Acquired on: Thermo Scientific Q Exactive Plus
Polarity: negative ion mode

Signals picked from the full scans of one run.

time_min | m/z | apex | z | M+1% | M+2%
0.12 | 116.9285 | 2.8e5 | - | - | -
0.14 | 88.9881 | 7.4e5 | 1 | 2 | -
0.15 | 88.9881 | 7.9e5 | - | - | -
0.15 | 88.0040 | 1.2e5 | - | - | -
0.19 | 112.9856 | 5.0e5 | - | - | -
0.19 | 116.9285 | 2.9e5 | - | - | -
0.23 | 89.0244 | 1.1e6 | - | - | -
0.26 | 116.9285 | 2.8e5 | - | - | -
0.28 | 117.0193 | 1.5e5 | - | - | -
0.43 | 87.0088 | 1.6e5 | - | - | -
0.43 | 117.0193 | 1.4e5 | - | - | -
0.45 | 89.0244 | 9.9e5 | - | - | -
0.46 | 88.9881 | 6.7e5 | - | - | -
0.56 | 96.9601 | 9.5e4 | - | - | -
0.58 | 88.9881 | 6.7e5 | - | - | -
0.59 | 116.9285 | 2.6e5 | - | - | -
0.60 | 146.9660 | 3.3e5 | - | - | -
0.63 | 175.9687 | 7.6e5 | - | - | -
0.63 | 275.9061 | 1.0e5 | - | - | -
0.64 | 158.9729 | 3.9e5 | - | - | -
0.64 | 262.9301 | 1.5e5 | - | - | -
0.65 | 586.9051 | 1.0e6 | - | - | -
0.65 | 730.8794 | 9.7e5 | 1 | 62 | 40
0.65 | 588.9035 | 8.2e5 | 1 | 49 | 39
0.65 | 587.9061 | 7.0e5 | - | - | -
0.65 | 115.9894 | 6.7e5 | - | - | -
0.65 | 729.8809 | 6.7e5 | - | - | -
0.65 | 728.8801 | 6.4e5 | - | - | -
0.65 | 131.9844 | 6.0e5 | 1 | 11 | -
0.65 | 844.9095 | 3.4e5 | 1 | 80 | -
0.65 | 680.8784 | 3.0e5 | 2 | 112 | -
0.65 | 795.3821 | 2.7e5 | 2 | 94 | -
0.65 | 359.9449 | 2.6e5 | - | - | -
0.65 | 672.8896 | 2.5e5 | 2 | 85 | -
0.65 | 737.3695 | 2.4e5 | - | - | -
0.65 | 558.9098 | 2.3e5 | - | - | -
0.65 | 86.9937 | 2.3e5 | - | - | -
0.65 | 702.8822 | 2.1e5 | - | - | -
0.65 | 852.3983 | 2.1e5 | 2 | 138 | -
0.65 | 788.3937 | 2.1e5 | - | - | -
0.65 | 156.9630 | 2.0e5 | - | - | -
0.65 | 731.3804 | 1.9e5 | - | - | -
0.65 | 426.9184 | 1.7e5 | 1 | 35 | -
0.65 | 842.9090 | 1.7e5 | - | - | -
0.65 | 560.9082 | 1.6e5 | - | - | -
0.65 | 703.8850 | 1.6e5 | - | - | -
0.65 | 559.9103 | 1.6e5 | - | - | -
0.65 | 958.8781 | 1.5e5 | - | - | -
0.65 | 680.3792 | 1.5e5 | - | - | -
0.65 | 960.8751 | 1.4e5 | - | - | -
0.65 | 701.8864 | 1.4e5 | - | - | -
0.65 | 718.8582 | 1.3e5 | - | - | -
0.65 | 1032.8461 | 1.3e5 | - | - | -
0.65 | 540.8993 | 1.2e5 | - | - | -
0.65 | 264.9275 | 1.2e5 | - | - | -
0.65 | 542.8974 | 1.2e5 | - | - | -
0.65 | 609.8913 | 1.0e5 | - | - | -
0.67 | 632.8759 | 1.1e6 | 1 | 36 | 20
0.67 | 744.8577 | 9.3e5 | - | - | -
0.67 | 631.8781 | 9.3e5 | - | - | -
0.67 | 602.8824 | 8.7e5 | - | - | -
0.67 | 746.8569 | 8.3e5 | 1 | 69 | -
0.67 | 745.8587 | 8.0e5 | 2 | 45 | -
0.67 | 146.9612 | 7.3e5 | - | - | -
0.67 | 603.8830 | 6.2e5 | - | - | -
0.67 | 358.9444 | 6.0e5 | - | - | -
0.67 | 488.9022 | 6.0e5 | - | - | -
0.67 | 604.8808 | 5.7e5 | 1 | 50 | 24
0.67 | 520.8910 | 5.7e5 | - | - | -
0.67 | 860.8875 | 4.9e5 | 1 | 76 | 43
0.67 | 760.8567 | 4.6e5 | 1 | 47 | 72
0.67 | 859.8887 | 4.1e5 | - | - | -
0.67 | 406.9094 | 4.0e5 | - | - | -
0.67 | 737.8690 | 4.0e5 | 2 | 88 | -
0.67 | 618.8597 | 3.8e5 | - | - | -
0.67 | 292.9295 | 3.7e5 | - | - | -
0.67 | 312.9030 | 3.5e5 | - | - | -
0.67 | 97.4390 | 3.4e5 | - | - | -
0.67 | 490.9000 | 3.4e5 | - | - | -
0.67 | 646.8548 | 3.4e5 | - | - | -
0.67 | 688.8673 | 3.0e5 | - | - | -
0.67 | 689.8675 | 3.0e5 | 1 | 38 | -
0.67 | 748.8767 | 2.9e5 | 1 | 40 | -
0.67 | 102.9887 | 2.7e5 | - | - | -
0.67 | 973.8567 | 2.7e5 | 1 | 98 | 98
0.67 | 858.8883 | 2.6e5 | - | - | -
0.67 | 178.9489 | 2.5e5 | - | - | -
0.67 | 360.9411 | 2.5e5 | - | - | -
0.67 | 797.3814 | 2.0e5 | - | - | -
0.67 | 548.8518 | 1.9e5 | - | - | -
0.67 | 648.8532 | 1.9e5 | - | - | -
0.67 | 802.8717 | 1.9e5 | 2 | 155 | -
0.67 | 916.8806 | 1.8e5 | - | - | -
0.67 | 620.8579 | 1.7e5 | - | - | -
0.67 | 862.3873 | 1.6e5 | 2 | 131 | -
0.67 | 426.8833 | 1.6e5 | - | - | -
0.67 | 919.3804 | 1.5e5 | - | - | -
0.67 | 305.9266 | 1.4e5 | - | - | -
0.67 | 118.9661 | 1.2e5 | - | - | -
0.67 | 868.3764 | 1.1e5 | - | - | -
